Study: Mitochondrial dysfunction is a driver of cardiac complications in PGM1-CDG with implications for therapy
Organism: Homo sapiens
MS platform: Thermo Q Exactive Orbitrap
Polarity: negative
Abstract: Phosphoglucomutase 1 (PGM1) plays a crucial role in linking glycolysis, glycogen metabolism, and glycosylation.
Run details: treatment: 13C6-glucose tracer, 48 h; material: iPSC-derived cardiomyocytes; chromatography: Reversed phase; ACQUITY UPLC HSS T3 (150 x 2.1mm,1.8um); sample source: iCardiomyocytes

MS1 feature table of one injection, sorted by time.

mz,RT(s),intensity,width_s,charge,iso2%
241.192,1522,1.2e6,13,-,-
296.186,1522,1.2e7,18,1,-
288.181,1522,5.7e6,62,1,-
297.218,1522,1.9e6,33,1,-
207.150,1522,1.6e6,15,-,-
328.249,1522,6.0e5,11,-,-
151.077,1522,5.7e5,14,-,-
425.338,1523,1.3e7,13,1,3
98.061,1523,4.1e6,39,-,-
301.213,1523,1.5e6,14,1,-
411.323,1523,1.2e6,16,1,-
226.181,1524,2.1e6,28,1,-
312.127,1524,1.7e6,11,1,-
293.187,1526,5.6e5,21,-,-
322.163,1526,3.9e6,11,1,-
184.171,1526,2.0e6,13,-,-
154.124,1526,1.1e6,13,-,-
536.371,1526,6.8e5,10,1,-
268.192,1527,4.3e6,17,1,-
481.329,1527,3.4e6,9,1,-
303.192,1527,1.8e6,18,1,-
537.355,1527,7.1e5,10,1,-
467.313,1527,2.4e6,11,1,-
267.179,1527,1.3e6,83,-,-
399.286,1527,8.3e5,14,1,-
521.361,1527,7.9e5,11,-,-
469.329,1527,7.4e5,13,1,-
503.311,1527,7.3e5,9,-,-
236.202,1527,6.6e5,13,-,-
606.486,1527,5.3e5,9,-,-
498.355,1528,1.7e6,9,1,-
413.302,1528,1.7e6,14,1,-
484.340,1528,1.1e6,14,-,-
489.295,1528,5.7e5,11,-,-
253.145,1528,5.6e5,13,-,-
451.318,1528,5.4e5,12,-,-
257.187,1529,4.1e6,16,1,-
317.208,1529,2.3e6,16,1,-
171.151,1529,1.7e6,14,-,-
85.030,1529,9.5e5,28,-,-
342.192,1530,6.9e5,64,-,-
233.118,1530,9.7e5,14,-,-
266.176,1531,7.7e6,88,-,-
73.030,1531,3.9e6,5,-,-
210.114,1531,7.2e5,32,-,-
385.307,1531,1.1e6,21,-,-
280.155,1533,8.0e5,45,-,-
350.233,1533,1.2e6,11,1,-
523.376,1534,3.8e6,7,1,-
509.361,1534,2.8e6,18,1,-
525.392,1534,1.7e6,6,1,-
325.213,1534,1.1e6,33,1,-
266.212,1534,5.4e5,12,-,-
344.243,1534,1.1e7,18,1,2
284.223,1534,7.5e6,20,1,-
284.132,1534,1.1e6,12,-,-
524.408,1534,9.3e5,9,1,-
510.392,1534,7.6e5,17,1,-
343.259,1535,1.3e7,17,1,2
142.124,1535,6.1e6,18,1,-
73.030,1535,4.0e6,8,-,-
139.077,1535,1.8e6,17,-,-
511.376,1535,1.5e6,14,1,-
318.184,1535,8.1e5,20,-,-
283.239,1535,3.4e6,16,1,-
198.150,1536,2.7e6,26,-,-
194.119,1537,5.3e5,68,-,-
339.228,1537,1.8e6,14,1,-
222.114,1537,8.2e5,22,-,-
342.301,1538,1.4e7,14,1,2
337.286,1538,1.1e6,21,-,-
319.215,1539,6.0e5,18,-,-
320.199,1539,5.0e5,19,-,-
211.134,1541,1.1e7,14,1,-
73.030,1541,4.0e6,4,-,-
127.001,1541,1.8e6,223,-,-
127.113,1541,5.0e5,20,-,-
130.944,1541,1.6e7,22,-,-
145.087,1541,1.7e6,123,-,-
183.139,1543,1.8e6,21,1,-
282.171,1544,2.5e6,26,1,-
302.197,1544,2.0e6,17,1,-
379.223,1544,4.8e5,13,-,-
338.197,1545,8.3e5,25,-,-
328.285,1545,1.2e7,14,1,2
201.150,1546,1.6e6,12,-,-
193.124,1546,5.4e5,17,-,-
196.171,1548,1.2e6,15,-,-
381.239,1549,4.8e5,81,-,-
327.228,1549,2.0e6,17,1,-
286.202,1550,1.8e6,33,-,-
223.020,1550,1.7e6,182,-,-
262.145,1550,7.2e5,13,-,-
371.255,1551,2.5e6,15,1,-
223.134,1552,5.9e5,14,-,-
252.197,1553,1.9e6,26,1,-
298.166,1553,1.3e6,14,1,-
242.176,1553,1.6e7,14,1,-
312.218,1553,2.7e6,18,1,-
292.155,1553,1.7e6,12,1,-
219.143,1553,6.7e5,311,-,-
359.254,1554,2.3e6,17,1,-
354.192,1554,1.4e6,15,1,-
415.318,1554,6.9e5,29,-,-
73.030,1556,3.7e6,5,-,-
264.197,1556,3.6e6,21,1,-
526.387,1556,5.5e5,11,-,-
102.056,1556,3.1e6,14,-,-
155.108,1556,5.0e5,16,-,-
308.186,1557,1.3e6,20,1,-
251.213,1557,1.3e6,22,1,-
357.239,1557,1.5e6,60,-,-
325.202,1557,1.3e6,14,-,-
298.275,1557,1.2e6,29,-,-
239.060,1558,2.2e6,13,-,-
310.202,1558,1.1e7,13,1,-
192.139,1558,3.9e6,19,-,-
223.029,1558,5.7e5,14,-,-
228.160,1559,7.0e6,17,1,-
329.244,1559,3.4e6,13,1,-
186.150,1559,1.0e6,25,-,-
242.213,1559,7.6e5,3,-,-
327.265,1559,6.6e5,15,-,-
240.197,1560,8.1e5,16,-,-
193.143,1560,5.2e5,17,-,-
316.212,1561,1.4e6,22,-,-
335.234,1561,1.0e6,39,-,-
267.208,1561,7.6e5,33,-,-
350.197,1561,5.0e5,21,-,-
73.030,1562,3.4e6,17,-,-
293.223,1562,6.6e5,14,-,-
281.223,1562,4.3e6,17,1,-
384.239,1563,6.5e5,49,-,-
334.250,1564,6.6e6,13,1,-
208.134,1564,5.7e6,22,1,-
292.192,1564,3.0e6,12,1,-
181.124,1564,1.1e6,20,-,-
299.186,1564,1.2e6,13,-,-
561.403,1564,8.3e5,13,1,-
366.301,1564,5.9e5,12,-,-
401.338,1565,1.1e6,16,-,-
243.160,1565,1.1e6,10,-,-
322.202,1565,9.4e5,55,-,-
283.104,1567,2.7e6,88,-,-
372.202,1567,6.1e5,29,-,-
354.228,1568,6.5e6,16,-,-
355.231,1569,1.3e6,15,-,-
187.134,1569,8.7e5,14,-,-
241.156,1569,7.9e5,19,-,-
223.083,1571,6.8e5,50,-,-
221.166,1572,4.7e5,17,-,-
368.317,1572,8.5e5,14,-,-
393.348,1572,6.7e5,16,-,-
366.247,1572,5.7e5,14,-,-
395.255,1574,1.0e6,12,-,-
224.075,1574,6.6e5,16,-,-
303.229,1574,6.5e5,16,-,-
365.244,1575,2.5e6,14,-,-
345.275,1575,1.5e6,22,-,-
355.223,1575,9.7e5,29,-,-
493.365,1576,6.3e5,11,-,-
326.233,1576,1.3e7,14,1,-
266.212,1576,5.5e6,14,1,-
383.255,1576,5.0e6,16,-,-
140.108,1576,2.5e6,16,1,-
256.192,1576,2.2e6,26,1,-
326.197,1576,1.8e6,60,-,-
194.155,1576,1.1e6,14,-,-
318.228,1576,7.6e5,28,-,-
509.397,1576,6.1e5,7,-,-
142.124,1577,5.2e6,13,1,-
324.178,1577,9.9e5,10,-,-
279.208,1577,1.7e6,18,1,-
323.234,1578,3.1e6,20,1,-
416.022,1578,2.8e6,13,1,-
296.132,1578,1.2e6,15,-,-
382.223,1578,4.9e5,79,-,-
384.258,1579,1.1e6,16,-,-
351.228,1579,5.6e5,25,-,-
236.105,1579,2.4e6,10,1,-
315.192,1579,9.9e5,13,-,-
220.147,1579,9.1e5,10,-,-
375.179,1579,5.7e5,9,-,-
221.155,1580,1.7e6,10,1,-
250.145,1580,1.4e6,18,-,-
250.181,1581,1.4e6,30,-,-
254.176,1581,4.4e6,26,1,-
520.329,1581,4.8e5,11,-,-
372.239,1582,1.8e6,23,1,-
174.114,1583,6.2e5,240,-,-
309.170,1583,5.7e5,13,-,-
264.160,1583,8.7e5,19,-,-
239.165,1583,8.1e5,16,-,-
100.077,1584,8.3e5,99,-,-
363.228,1584,1.0e6,15,-,-
312.290,1585,8.7e6,13,1,-
309.218,1585,1.4e6,27,-,-
319.215,1585,9.2e5,16,-,-
309.254,1585,6.0e5,12,-,-
283.239,1586,3.9e6,18,1,-
